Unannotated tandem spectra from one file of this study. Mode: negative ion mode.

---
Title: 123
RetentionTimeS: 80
mz: [620.750]
intensity: [100]

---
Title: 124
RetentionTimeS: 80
mz: [589.417]
intensity: [100]

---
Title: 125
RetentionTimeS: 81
mz: [516.250, 514.167, 711.502]
intensity: [100, 88, 88]

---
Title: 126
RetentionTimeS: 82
mz: [670.917]
intensity: [100]

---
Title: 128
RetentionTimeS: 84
mz: [670.500, 738.583, 728.500]
intensity: [100, 28, 5]

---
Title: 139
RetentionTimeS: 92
mz: [778.667]
intensity: [100]

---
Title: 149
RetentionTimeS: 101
mz: [795.500]
intensity: [100]

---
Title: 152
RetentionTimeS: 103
mz: [702.667]
intensity: [100]

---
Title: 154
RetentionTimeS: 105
mz: [554.417]
intensity: [100]

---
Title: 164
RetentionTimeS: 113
mz: [542.917]
intensity: [100]

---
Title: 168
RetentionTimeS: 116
mz: [517.667]
intensity: [100]

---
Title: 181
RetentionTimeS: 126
mz: [564.587]
intensity: [100]

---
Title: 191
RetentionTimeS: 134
mz: [754.167]
intensity: [100]

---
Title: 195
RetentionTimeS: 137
mz: [565.599, 566.834, 852.002, 719.500]
intensity: [100, 53, 24, 2]

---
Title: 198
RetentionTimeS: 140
mz: [631.333]
intensity: [100]

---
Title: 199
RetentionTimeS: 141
mz: [550.671]
intensity: [100]

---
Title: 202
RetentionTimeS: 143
mz: [639.833]
intensity: [100]

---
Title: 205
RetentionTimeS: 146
mz: [709.667]
intensity: [100]

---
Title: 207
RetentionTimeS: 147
mz: [714.833]
intensity: [100]

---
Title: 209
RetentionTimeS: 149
mz: [572.917]
intensity: [100]

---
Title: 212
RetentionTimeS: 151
mz: [609.667]
intensity: [100]

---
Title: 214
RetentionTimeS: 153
mz: [539.419]
intensity: [100]

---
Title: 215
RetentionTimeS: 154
mz: [543.672, 537.250]
intensity: [100, 93]

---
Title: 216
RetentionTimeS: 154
mz: [788.501, 775.250, 734.333]
intensity: [100, 4, 4]

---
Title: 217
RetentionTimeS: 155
mz: [679.917]
intensity: [100]

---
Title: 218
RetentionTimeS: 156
mz: [565.417]
intensity: [100]

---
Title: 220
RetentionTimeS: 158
mz: [669.667, 717.250]
intensity: [100, 75]

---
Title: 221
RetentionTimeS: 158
mz: [551.667]
intensity: [100]

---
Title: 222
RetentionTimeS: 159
mz: [715.001]
intensity: [100]

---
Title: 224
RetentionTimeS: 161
mz: [803.583]
intensity: [100]

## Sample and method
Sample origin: Mus musculus
MS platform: TSQ Altis
Run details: material: cerebrum (brain); treatment: control diet (OpenStandard Diet); chromatography: None (Direct infusion); sample source: Cerebrum
Title: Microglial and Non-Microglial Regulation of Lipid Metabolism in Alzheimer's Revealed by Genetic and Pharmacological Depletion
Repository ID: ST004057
